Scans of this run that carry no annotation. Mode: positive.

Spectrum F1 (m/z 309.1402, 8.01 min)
58.998 | 203 / 76.024 | 999 / 77.028 | 203 / 84.050 | 338 / 85.049 | 270 / 97.033 | 203 / 130.060 | 203 / 162.035 | 338 / 163.031 | 376 / 208.067 | 270

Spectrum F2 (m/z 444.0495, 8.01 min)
97.034 | 42 / 135.032 | 42 / 152.061 | 999 / 163.033 | 28 / 188.065 | 28 / 233.067 | 28 / 305.039 | 28 / 346.070 | 42 / 426.031 | 28

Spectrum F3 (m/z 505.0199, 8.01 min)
70.067 | 500 / 85.914 | 250 / 86.098 | 500 / 136.066 | 500 / 152.061 | 999 / 184.080 | 749 / 247.091 | 500 / 334.300 | 500 / 428.021 | 500 / 487.097 | 500

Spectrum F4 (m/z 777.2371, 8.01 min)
44.051 | 490 / 72.083 | 999 / 84.046 | 294 / 101.074 | 490 / 159.081 | 392 / 200.109 | 392 / 201.094 | 294 / 669.903 | 392 / 676.049 | 490 / 777.231 | 581

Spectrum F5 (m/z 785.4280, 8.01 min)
86.097 | 666 / 120.079 | 666 / 548.272 | 666 / 652.022 | 666 / 652.359 | 666 / 669.895 | 666 / 675.699 | 666 / 676.042 | 999 / 676.378 | 666 / 707.365 | 666

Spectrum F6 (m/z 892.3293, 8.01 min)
147.080 | 124 / 184.074 | 124 / 204.092 | 124 / 274.121 | 124 / 309.306 | 124 / 454.163 | 124 / 514.551 | 124 / 528.208 | 124 / 857.649 | 248 / 892.334 | 999

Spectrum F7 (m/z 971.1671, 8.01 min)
675.710 | 443 / 676.057 | 286 / 708.737 | 722 / 709.070 | 807 / 755.422 | 893 / 755.754 | 999 / 756.079 | 429 / 785.111 | 732 / 785.430 | 885 / 785.769 | 463

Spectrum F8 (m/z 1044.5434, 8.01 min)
652.015 | 38 / 709.070 | 57 / 755.430 | 57 / 785.107 | 76 / 971.304 | 76 / 971.422 | 235 / 971.540 | 170 / 971.672 | 57 / 971.799 | 95 / 1044.558 | 999

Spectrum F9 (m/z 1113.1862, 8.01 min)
102.094 | 18 / 205.093 | 18 / 769.025 | 18 / 971.422 | 27 / 971.536 | 27 / 971.672 | 18 / 1044.213 | 27 / 1044.558 | 36 / 1044.885 | 36 / 1113.191 | 999

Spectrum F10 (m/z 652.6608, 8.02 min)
136.066 | 566 / 179.062 | 236 / 184.084 | 113 / 203.052 | 113 / 233.070 | 148 / 308.099 | 999 / 348.074 | 148 / 428.060 | 148 / 524.083 | 186 / 650.152 | 148

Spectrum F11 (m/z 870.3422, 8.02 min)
70.069 | 256 / 72.080 | 889 / 86.103 | 256 / 184.074 | 512 / 204.091 | 719 / 222.101 | 853 / 366.164 | 646 / 384.166 | 999 / 546.225 | 902 / 852.325 | 646

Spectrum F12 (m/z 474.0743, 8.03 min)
70.069 | 122 / 86.034 | 122 / 96.047 | 61 / 97.055 | 122 / 162.032 | 122 / 165.064 | 122 / 182.080 | 632 / 184.088 | 122 / 376.089 | 516 / 394.105 | 999

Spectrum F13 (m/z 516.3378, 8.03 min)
52.928 | 26 / 84.081 | 53 / 184.074 | 53 / 234.103 | 53 / 320.006 | 132 / 351.251 | 105 / 369.255 | 53 / 394.113 | 53 / 398.859 | 53 / 516.336 | 999

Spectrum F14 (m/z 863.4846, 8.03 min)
72.080 | 461 / 626.354 | 282 / 652.023 | 622 / 652.361 | 559 / 675.708 | 999 / 676.033 | 353 / 708.747 | 353 / 709.080 | 447 / 755.413 | 471 / 785.778 | 353

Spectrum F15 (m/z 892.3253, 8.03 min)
70.064 | 32 / 86.097 | 32 / 184.080 | 48 / 214.097 | 32 / 528.197 | 32 / 546.216 | 32 / 659.365 | 32 / 675.693 | 32 / 886.130 | 64 / 892.336 | 999

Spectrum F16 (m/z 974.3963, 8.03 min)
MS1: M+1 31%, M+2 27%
180.094 | 999

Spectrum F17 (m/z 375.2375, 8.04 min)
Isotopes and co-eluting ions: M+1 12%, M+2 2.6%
60.084 | 165 / 100.076 | 999 / 117.105 | 558 / 127.090 | 220 / 169.100 | 448 / 187.118 | 165 / 228.180 | 660 / 246.193 | 220 / 257.122 | 165 / 316.170 | 165

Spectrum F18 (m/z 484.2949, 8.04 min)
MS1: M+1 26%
84.082 | 35 / 112.051 | 5 / 240.182 | 12 / 351.253 | 51 / 369.265 | 12 / 375.238 | 5 / 484.298 | 999

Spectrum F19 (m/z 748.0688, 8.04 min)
84.085 | 21 / 184.082 | 21 / 240.178 | 21 / 351.269 | 21 / 484.292 | 999 / 650.094 | 21 / 716.783 | 21 / 742.409 | 21 / 748.064 | 42

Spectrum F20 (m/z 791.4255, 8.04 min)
202.094 | 666 / 315.184 | 666 / 344.371 | 666 / 471.045 | 666 / 498.218 | 666 / 620.315 | 666 / 748.079 | 999 / 748.744 | 666 / 751.431 | 666 / 785.431 | 999

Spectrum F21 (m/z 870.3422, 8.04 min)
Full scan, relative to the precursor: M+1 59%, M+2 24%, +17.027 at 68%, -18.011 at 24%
204.095 | 639 / 222.105 | 999 / 366.161 | 217 / 384.169 | 557 / 528.203 | 174 / 546.222 | 484 / 690.288 | 217 / 708.278 | 339 / 852.333 | 257 / 870.345 | 217

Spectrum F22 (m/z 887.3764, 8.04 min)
204.093 | 306 / 222.107 | 999 / 366.153 | 109 / 384.160 | 236 / 528.229 | 136 / 546.222 | 314 / 690.277 | 172 / 708.290 | 394 / 852.325 | 257 / 870.345 | 523

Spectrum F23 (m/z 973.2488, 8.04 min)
204.091 | 79 / 451.033 | 79 / 887.481 | 157 / 948.524 | 197 / 948.754 | 999 / 949.001 | 264 / 949.260 | 197 / 971.550 | 118 / 971.669 | 118 / 973.255 | 379

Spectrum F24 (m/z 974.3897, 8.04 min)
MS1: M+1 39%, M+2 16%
180.092 | 999 / 220.135 | 22 / 386.215 | 22 / 428.045 | 22 / 737.760 | 22 / 785.762 | 22 / 795.320 | 22 / 890.066 | 22 / 948.499 | 33 / 972.046 | 33

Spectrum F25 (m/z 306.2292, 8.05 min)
60.081 | 400 / 62.900 | 200 / 74.009 | 200 / 76.959 | 200 / 80.043 | 200 / 84.042 | 200 / 85.031 | 200 / 86.103 | 599 / 184.080 | 999 / 186.082 | 599

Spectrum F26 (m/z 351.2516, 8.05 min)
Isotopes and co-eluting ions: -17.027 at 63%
58.061 | 200 / 72.074 | 200 / 73.064 | 200 / 75.056 | 200 / 136.071 | 200 / 156.071 | 200 / 184.080 | 400 / 200.951 | 400 / 234.916 | 400 / 351.253 | 999

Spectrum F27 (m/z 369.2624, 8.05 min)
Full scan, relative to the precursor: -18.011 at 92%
54.959 | 102 / 58.074 | 102 / 84.084 | 203 / 97.030 | 203 / 101.065 | 203 / 184.082 | 999 / 185.082 | 203 / 186.085 | 789 / 241.163 | 203 / 369.265 | 508

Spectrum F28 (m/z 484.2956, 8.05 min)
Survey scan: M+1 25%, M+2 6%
84.082 | 25 / 351.253 | 39 / 369.262 | 10 / 484.298 | 999

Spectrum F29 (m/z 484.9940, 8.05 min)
58.065 | 174 / 84.084 | 705 / 85.084 | 174 / 97.029 | 651 / 126.090 | 174 / 240.186 | 260 / 351.245 | 546 / 352.257 | 999 / 369.273 | 434 / 370.262 | 434

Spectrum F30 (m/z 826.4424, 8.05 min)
86.102 | 58 / 193.827 | 29 / 204.105 | 29 / 351.251 | 58 / 352.271 | 58 / 484.289 | 86 / 485.294 | 999 / 733.396 | 58 / 738.921 | 58 / 826.442 | 396

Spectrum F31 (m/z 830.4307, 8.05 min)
70.070 | 203 / 133.070 | 304 / 171.083 | 203 / 334.136 | 203 / 728.312 | 203 / 804.016 | 203 / 826.191 | 405 / 826.434 | 999 / 826.696 | 507 / 826.943 | 304

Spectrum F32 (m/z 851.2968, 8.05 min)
43.912 | 155 / 164.917 | 77 / 176.885 | 77 / 184.080 | 77 / 435.333 | 155 / 655.073 | 155 / 754.091 | 155 / 827.222 | 155 / 830.179 | 155 / 851.291 | 999

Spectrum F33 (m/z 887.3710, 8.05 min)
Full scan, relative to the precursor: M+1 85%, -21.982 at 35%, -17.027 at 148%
204.091 | 164 / 222.101 | 999 / 325.124 | 164 / 366.136 | 164 / 384.169 | 246 / 546.228 | 246 / 690.266 | 329 / 708.293 | 246 / 852.325 | 410 / 870.361 | 329

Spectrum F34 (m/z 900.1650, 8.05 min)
70.068 | 22 / 72.084 | 44 / 86.046 | 22 / 150.154 | 22 / 159.086 | 22 / 708.271 | 44 / 887.280 | 66 / 887.485 | 44 / 897.347 | 44 / 900.153 | 999

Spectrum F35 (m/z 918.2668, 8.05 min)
48.055 | 51 / 163.894 | 51 / 204.095 | 101 / 789.236 | 300 / 899.849 | 101 / 900.153 | 999 / 900.258 | 202 / 900.503 | 101 / 900.828 | 101 / 918.264 | 846

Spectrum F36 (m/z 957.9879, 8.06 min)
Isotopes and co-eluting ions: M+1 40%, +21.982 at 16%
86.100 | 200 / 118.937 | 200 / 184.088 | 200 / 261.155 | 200 / 272.131 | 200 / 918.260 | 999 / 918.477 | 399 / 919.474 | 399 / 948.425 | 399 / 957.992 | 994

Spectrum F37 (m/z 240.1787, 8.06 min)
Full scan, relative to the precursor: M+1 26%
45.036 | 500 / 45.974 | 428 / 50.043 | 428 / 55.978 | 500 / 58.070 | 999 / 73.030 | 999 / 99.952 | 500 / 128.119 | 500 / 155.079 | 500 / 175.218 | 500

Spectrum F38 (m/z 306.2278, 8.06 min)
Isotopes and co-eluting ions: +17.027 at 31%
58.068 | 400 / 86.105 | 599 / 116.017 | 400 / 125.004 | 400 / 128.111 | 400 / 130.054 | 400 / 131.048 | 400 / 140.024 | 400 / 177.037 | 400 / 184.076 | 999

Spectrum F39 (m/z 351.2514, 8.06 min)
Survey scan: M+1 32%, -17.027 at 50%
58.068 | 401 / 71.078 | 201 / 84.084 | 401 / 123.051 | 201 / 126.057 | 201 / 136.066 | 201 / 184.080 | 401 / 224.142 | 401 / 306.227 | 401 / 351.253 | 999

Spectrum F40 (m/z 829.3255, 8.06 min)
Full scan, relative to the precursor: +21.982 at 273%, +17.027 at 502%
70.066 | 333 / 79.075 | 333 / 86.103 | 666 / 126.053 | 333 / 149.848 | 333 / 184.080 | 666 / 325.122 | 999 / 326.128 | 666 / 349.050 | 666 / 351.256 | 999

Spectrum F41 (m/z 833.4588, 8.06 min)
70.065 | 32 / 86.101 | 32 / 129.107 | 65 / 136.079 | 32 / 173.082 | 32 / 184.080 | 32 / 245.068 | 32 / 355.086 | 65 / 738.891 | 65 / 833.459 | 999

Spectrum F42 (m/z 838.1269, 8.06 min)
86.097 | 185 / 231.105 | 93 / 545.769 | 185 / 546.278 | 185 / 716.204 | 185 / 769.729 | 185 / 803.164 | 185 / 833.475 | 278 / 833.808 | 278 / 838.139 | 999

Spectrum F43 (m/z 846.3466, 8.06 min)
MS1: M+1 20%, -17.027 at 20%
85.028 | 65 / 145.052 | 65 / 163.066 | 98 / 204.097 | 65 / 289.103 | 65 / 325.129 | 999 / 487.194 | 348 / 649.242 | 98 / 741.540 | 65 / 838.123 | 98

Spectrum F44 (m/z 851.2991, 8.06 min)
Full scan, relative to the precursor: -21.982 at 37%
70.064 | 39 / 86.103 | 79 / 97.969 | 39 / 136.089 | 39 / 159.086 | 39 / 199.217 | 39 / 325.132 | 118 / 846.072 | 79 / 846.480 | 79 / 851.300 | 999

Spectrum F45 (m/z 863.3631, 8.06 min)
70.066 | 234 / 204.093 | 234 / 300.141 | 234 / 336.161 | 352 / 366.155 | 234 / 528.216 | 876 / 531.788 | 234 / 755.420 | 352 / 851.300 | 686 / 863.369 | 999

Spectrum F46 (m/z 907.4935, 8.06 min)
180.230 | 138 / 185.086 | 138 / 262.019 | 138 / 301.955 | 138 / 303.312 | 138 / 307.261 | 138 / 323.120 | 138 / 902.829 | 276 / 903.166 | 276 / 907.484 | 999

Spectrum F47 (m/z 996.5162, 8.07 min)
86.103 | 250 / 119.048 | 250 / 148.067 | 250 / 306.298 | 250 / 306.716 | 250 / 313.134 | 250 / 750.192 | 500 / 907.484 | 500 / 907.772 | 500 / 996.525 | 999

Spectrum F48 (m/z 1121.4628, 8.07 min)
53.898 | 148 / 67.920 | 148 / 99.006 | 148 / 164.092 | 148 / 184.082 | 148 / 889.798 | 295 / 996.516 | 295 / 996.796 | 443 / 1103.429 | 295 / 1121.452 | 999

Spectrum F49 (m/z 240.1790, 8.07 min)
58.065 | 500 / 73.034 | 500 / 84.062 | 500 / 98.989 | 500 / 99.972 | 500 / 138.940 | 500 / 144.942 | 500 / 150.042 | 500 / 164.081 | 500 / 195.119 | 999

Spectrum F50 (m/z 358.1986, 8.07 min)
60.085 | 22 / 70.067 | 22 / 81.040 | 22 / 86.100 | 109 / 98.991 | 33 / 109.034 | 44 / 125.001 | 44 / 127.042 | 55 / 175.125 | 100 / 184.078 | 999

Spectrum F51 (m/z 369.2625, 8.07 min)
60.085 | 67 / 84.082 | 133 / 86.096 | 133 / 104.107 | 200 / 184.080 | 663 / 185.088 | 133 / 186.086 | 500 / 194.101 | 133 / 241.163 | 200 / 369.263 | 999

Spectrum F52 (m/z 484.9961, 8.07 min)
84.085 | 477 / 97.033 | 151 / 351.261 | 226 / 352.258 | 999 / 369.273 | 167 / 370.265 | 126

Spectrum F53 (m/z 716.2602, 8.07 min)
70.070 | 31 / 84.080 | 31 / 86.100 | 31 / 126.056 | 31 / 351.256 | 47 / 352.268 | 31 / 484.298 | 102 / 485.298 | 999 / 711.379 | 31

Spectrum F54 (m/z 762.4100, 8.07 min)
86.097 | 500 / 101.078 | 500 / 132.084 | 500 / 132.883 | 500 / 136.066 | 500 / 175.040 | 999 / 184.080 | 500 / 283.790 | 500 / 301.240 | 500 / 316.151 | 500

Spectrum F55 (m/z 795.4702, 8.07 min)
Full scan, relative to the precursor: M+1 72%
70.067 | 59 / 80.868 | 59 / 84.882 | 59 / 102.858 | 119 / 127.047 | 59 / 131.086 | 59 / 184.078 | 119 / 407.236 | 119 / 601.368 | 525 / 795.468 | 999

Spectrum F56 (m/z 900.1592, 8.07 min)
70.067 | 51 / 533.481 | 51 / 710.135 | 51 / 738.910 | 51 / 795.491 | 102 / 795.682 | 51 / 850.791 | 51 / 896.232 | 51 / 897.411 | 51 / 900.162 | 999

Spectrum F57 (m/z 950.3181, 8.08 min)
184.078 | 524 / 204.097 | 350 / 222.103 | 350 / 223.085 | 350 / 366.161 | 350 / 384.163 | 999 / 546.238 | 350 / 900.174 | 874 / 900.478 | 874 / 932.308 | 524

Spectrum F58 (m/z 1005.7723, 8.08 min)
184.080 | 500 / 545.749 | 500 / 610.293 | 500 / 632.927 | 500 / 812.338 | 500 / 901.419 | 500 / 950.188 | 500 / 950.374 | 500 / 950.513 | 749 / 1002.354 | 999

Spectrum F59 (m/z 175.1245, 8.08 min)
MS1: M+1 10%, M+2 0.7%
60.057 | 108 / 70.069 | 999 / 71.053 | 24 / 72.084 | 22 / 116.076 | 24 / 130.105 | 27

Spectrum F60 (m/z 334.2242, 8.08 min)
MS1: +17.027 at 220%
60.057 | 55 / 70.067 | 999 / 71.052 | 28 / 72.079 | 28 / 112.091 | 41 / 116.079 | 28 / 130.104 | 41 / 147.085 | 41 / 158.099 | 41 / 306.224 | 217

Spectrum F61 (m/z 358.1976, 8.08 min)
86.097 | 59 / 98.988 | 33 / 109.034 | 24 / 125.001 | 33 / 127.046 | 41 / 175.125 | 69 / 184.080 | 999 / 306.232 | 24

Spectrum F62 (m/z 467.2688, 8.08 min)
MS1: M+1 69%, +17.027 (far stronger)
86.098 | 93 / 109.029 | 93 / 164.081 | 93 / 175.133 | 185 / 184.078 | 999 / 204.927 | 93 / 215.219 | 93 / 256.086 | 93 / 369.049 | 93 / 467.264 | 790

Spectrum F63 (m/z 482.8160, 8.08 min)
152.037 | 999 / 188.083 | 999 / 220.798 | 999 / 299.183 | 856 / 306.202 | 856 / 306.328 | 856 / 307.162 | 856 / 412.885 | 999 / 425.026 | 999 / 467.258 | 999

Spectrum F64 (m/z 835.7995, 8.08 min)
68.930 | 333 / 70.067 | 999 / 72.083 | 333 / 86.101 | 333 / 148.086 | 333 / 183.153 | 666 / 184.084 | 666 / 545.759 | 999 / 741.713 | 666 / 802.499 | 666

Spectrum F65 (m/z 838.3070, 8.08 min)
209.867 | 333 / 274.147 | 333 / 345.026 | 333 / 467.514 | 333 / 480.225 | 333 / 545.779 | 999 / 687.935 | 666 / 826.996 | 666 / 827.239 | 666 / 836.147 | 666

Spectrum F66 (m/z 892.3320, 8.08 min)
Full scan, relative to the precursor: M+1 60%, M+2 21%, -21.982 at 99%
70.065 | 97 / 72.084 | 48 / 184.095 | 48 / 310.851 | 48 / 462.679 | 48 / 484.292 | 48 / 688.185 | 97 / 838.144 | 145 / 838.449 | 97 / 892.324 | 999

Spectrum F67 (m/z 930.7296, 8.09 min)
187.072 | 280 / 204.095 | 280 / 300.129 | 280 / 367.192 | 420 / 674.342 | 280 / 713.360 | 280 / 722.385 | 999 / 722.880 | 420 / 733.373 | 280 / 892.345 | 420

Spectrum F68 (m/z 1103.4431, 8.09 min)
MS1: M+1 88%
112.974 | 93 / 175.129 | 93 / 180.094 | 816 / 242.048 | 46 / 244.099 | 46 / 252.105 | 46 / 907.628 | 93 / 957.158 | 93 / 1036.998 | 93 / 1103.438 | 999

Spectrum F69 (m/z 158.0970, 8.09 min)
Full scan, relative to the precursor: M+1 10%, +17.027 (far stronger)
57.073 | 400 / 70.066 | 999 / 72.083 | 799 / 83.062 | 799 / 84.082 | 400 / 85.062 | 400 / 93.045 | 400 / 95.053 | 400 / 110.075 | 400 / 112.093 | 599

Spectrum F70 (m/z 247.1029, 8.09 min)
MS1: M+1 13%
56.050 | 21 / 84.049 | 40 / 112.042 | 21 / 119.039 | 27 / 136.068 | 999 / 148.064 | 67 / 149.078 | 21 / 176.062 | 27 / 190.077 | 27 / 202.080 | 27

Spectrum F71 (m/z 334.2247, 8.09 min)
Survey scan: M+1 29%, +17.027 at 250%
58.068 | 95 / 121.049 | 95 / 128.111 | 95 / 136.068 | 237 / 136.933 | 142 / 147.085 | 426 / 184.076 | 95 / 218.935 | 95 / 234.927 | 95 / 306.232 | 999

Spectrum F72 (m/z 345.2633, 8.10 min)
58.069 | 146 / 81.042 | 73 / 100.078 | 183 / 122.074 | 999 / 130.089 | 110 / 136.068 | 110 / 161.133 | 146 / 171.151 | 806 / 217.167 | 110 / 345.263 | 301

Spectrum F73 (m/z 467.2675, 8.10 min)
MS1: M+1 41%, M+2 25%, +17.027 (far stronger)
86.102 | 169 / 104.107 | 169 / 119.057 | 169 / 122.074 | 338 / 126.996 | 169 / 152.063 | 338 / 184.080 | 508 / 345.117 | 338 / 423.284 | 338 / 467.264 | 999

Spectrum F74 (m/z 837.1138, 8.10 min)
70.070 | 999 / 72.084 | 666 / 86.102 | 666 / 101.074 | 999 / 102.054 | 666 / 120.083 | 666 / 187.072 | 666 / 300.136 | 666 / 356.040 | 666 / 389.742 | 666

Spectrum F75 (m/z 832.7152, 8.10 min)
70.066 | 799 / 84.049 | 599 / 86.098 | 999 / 101.077 | 400 / 102.057 | 400 / 114.056 | 400 / 148.069 | 599 / 159.081 | 400 / 276.140 | 599 / 330.140 | 599

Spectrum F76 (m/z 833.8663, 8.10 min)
70.067 | 720 / 84.049 | 329 / 86.097 | 999 / 102.057 | 329 / 148.065 | 438 / 187.078 | 548 / 215.140 | 329 / 276.128 | 438 / 300.126 | 681 / 413.224 | 438

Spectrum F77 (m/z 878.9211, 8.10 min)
84.049 | 236 / 86.096 | 999 / 102.057 | 314 / 114.056 | 900 / 130.050 | 236 / 148.065 | 393 / 187.080 | 556 / 215.148 | 236 / 300.136 | 393 / 413.224 | 393

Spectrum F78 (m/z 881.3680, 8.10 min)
70.070 | 529 / 84.046 | 529 / 86.099 | 881 / 102.057 | 529 / 114.059 | 529 / 171.081 | 529 / 187.074 | 999 / 215.146 | 529 / 300.124 | 705 / 514.274 | 999

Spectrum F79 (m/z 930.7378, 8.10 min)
70.067 | 287 / 86.099 | 999 / 114.059 | 287 / 148.060 | 287 / 187.076 | 637 / 276.126 | 287 / 300.131 | 900 / 330.153 | 215 / 347.167 | 287 / 413.221 | 462

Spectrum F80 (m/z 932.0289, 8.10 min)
70.068 | 636 / 86.103 | 795 / 102.060 | 477 / 114.056 | 477 / 148.062 | 795 / 171.081 | 477 / 187.074 | 795 / 300.129 | 999 / 413.238 | 636 / 514.284 | 477

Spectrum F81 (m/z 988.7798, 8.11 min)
86.096 | 275 / 171.081 | 275 / 187.082 | 367 / 272.133 | 275 / 300.131 | 999 / 330.143 | 275 / 413.210 | 540 / 514.274 | 367 / 942.983 | 275 / 956.544 | 367

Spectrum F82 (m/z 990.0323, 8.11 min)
114.058 | 313 / 148.062 | 313 / 171.083 | 313 / 187.080 | 999 / 300.129 | 768 / 413.224 | 313 / 514.284 | 313 / 957.192 | 775 / 957.527 | 716 / 957.857 | 313

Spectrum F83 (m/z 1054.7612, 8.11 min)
148.058 | 245 / 159.083 | 245 / 171.090 | 245 / 200.111 | 245 / 278.126 | 245 / 300.126 | 652 / 413.224 | 368 / 414.210 | 245 / 514.268 | 999 / 1027.560 | 368

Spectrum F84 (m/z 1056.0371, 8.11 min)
148.067 | 400 / 187.080 | 400 / 255.037 | 400 / 300.134 | 999 / 347.174 | 400 / 413.221 | 799 / 514.274 | 599 / 1053.504 | 599 / 1053.636 | 599 / 1053.759 | 599

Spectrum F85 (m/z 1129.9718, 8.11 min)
173.013 | 502 / 184.074 | 502 / 300.134 | 754 / 413.216 | 754 / 919.133 | 502 / 1054.635 | 754 / 1054.891 | 754 / 1055.982 | 999 / 1056.110 | 754 / 1056.238 | 754

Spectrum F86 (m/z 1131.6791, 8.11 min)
70.067 | 114 / 184.076 | 76 / 187.086 | 76 / 300.134 | 114 / 1128.290 | 114 / 1128.540 | 152 / 1129.617 | 114 / 1129.763 | 688 / 1129.900 | 189 / 1130.042 | 999

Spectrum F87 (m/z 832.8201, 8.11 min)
70.067 | 999 / 84.051 | 274 / 86.101 | 685 / 101.071 | 411 / 102.054 | 411 / 114.056 | 274 / 148.064 | 548 / 187.078 | 411 / 300.136 | 411 / 413.213 | 548

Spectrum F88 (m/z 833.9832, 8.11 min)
70.067 | 615 / 84.046 | 293 / 86.097 | 999 / 87.103 | 196 / 102.062 | 293 / 171.076 | 293 / 187.084 | 293 / 300.136 | 293 / 374.172 | 391 / 769.042 | 293

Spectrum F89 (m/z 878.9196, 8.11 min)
70.067 | 490 / 84.046 | 392 / 86.098 | 999 / 102.058 | 392 / 114.056 | 392 / 120.083 | 294 / 148.065 | 614 / 187.074 | 721 / 300.124 | 490 / 413.224 | 490

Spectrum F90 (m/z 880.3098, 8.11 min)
70.067 | 270 / 84.045 | 360 / 86.097 | 999 / 102.060 | 270 / 114.056 | 450 / 148.065 | 270 / 187.082 | 755 / 300.131 | 360 / 401.223 | 450 / 514.281 | 270

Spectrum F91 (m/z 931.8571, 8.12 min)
70.068 | 645 / 86.102 | 517 / 102.054 | 517 / 114.058 | 645 / 148.065 | 999 / 171.081 | 517 / 187.080 | 645 / 300.136 | 517 / 413.221 | 962 / 514.278 | 517

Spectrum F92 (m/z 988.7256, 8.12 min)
86.097 | 543 / 102.058 | 245 / 136.079 | 245 / 148.065 | 245 / 187.076 | 594 / 300.124 | 999 / 319.204 | 409 / 413.224 | 409 / 514.274 | 327 / 956.531 | 409

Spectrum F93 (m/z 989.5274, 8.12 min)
86.101 | 193 / 187.076 | 155 / 244.099 | 155 / 300.136 | 193 / 319.211 | 155 / 413.213 | 193 / 956.522 | 155 / 956.861 | 999 / 957.187 | 706 / 989.531 | 155

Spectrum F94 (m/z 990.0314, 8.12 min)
72.081 | 209 / 86.101 | 430 / 102.057 | 209 / 114.058 | 209 / 244.099 | 279 / 300.129 | 587 / 413.218 | 279 / 470.240 | 279 / 957.192 | 999 / 957.527 | 413

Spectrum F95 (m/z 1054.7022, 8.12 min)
70.067 | 500 / 86.099 | 500 / 148.064 | 500 / 244.101 | 500 / 258.123 | 500 / 272.142 | 500 / 300.129 | 749 / 413.221 | 749 / 514.278 | 999 / 1054.717 | 992

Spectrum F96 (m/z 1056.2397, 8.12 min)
70.065 | 401 / 187.080 | 401 / 188.079 | 401 / 240.169 | 401 / 300.129 | 803 / 363.248 | 401 / 514.265 | 602 / 515.269 | 401 / 1054.503 | 602 / 1056.238 | 999

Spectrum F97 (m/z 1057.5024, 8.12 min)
187.072 | 666 / 272.140 | 666 / 300.131 | 666 / 514.278 | 666 / 1054.119 | 666 / 1054.640 | 666 / 1054.818 | 666 / 1055.096 | 999 / 1055.265 | 666 / 1055.562 | 999

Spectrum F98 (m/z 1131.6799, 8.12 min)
70.067 | 66 / 187.076 | 66 / 274.147 | 66 / 275.146 | 66 / 413.218 | 66 / 1056.101 | 98 / 1057.366 | 131 / 1057.595 | 163 / 1057.736 | 98 / 1131.682 | 999

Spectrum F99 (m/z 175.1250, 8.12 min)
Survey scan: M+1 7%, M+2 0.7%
60.057 | 100 / 70.067 | 999 / 72.083 | 23 / 116.073 | 29 / 130.100 | 41

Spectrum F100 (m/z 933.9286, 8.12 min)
60.060 | 35 / 70.067 | 999 / 72.083 | 47 / 86.097 | 76 / 104.054 | 58 / 116.073 | 35 / 120.082 | 47 / 319.209 | 47 / 357.162 | 47 / 709.371 | 47

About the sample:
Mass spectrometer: ABI Sciex 6600 TripleTOF
Run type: pooled QC
Run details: sample source: MCF-7 cell; treatment: quality control; material: Breast cancer cells; chromatography: Reversed phase; ACQUITY UPLC BEH Amide (100 x 2.1mm,1.7um)
Data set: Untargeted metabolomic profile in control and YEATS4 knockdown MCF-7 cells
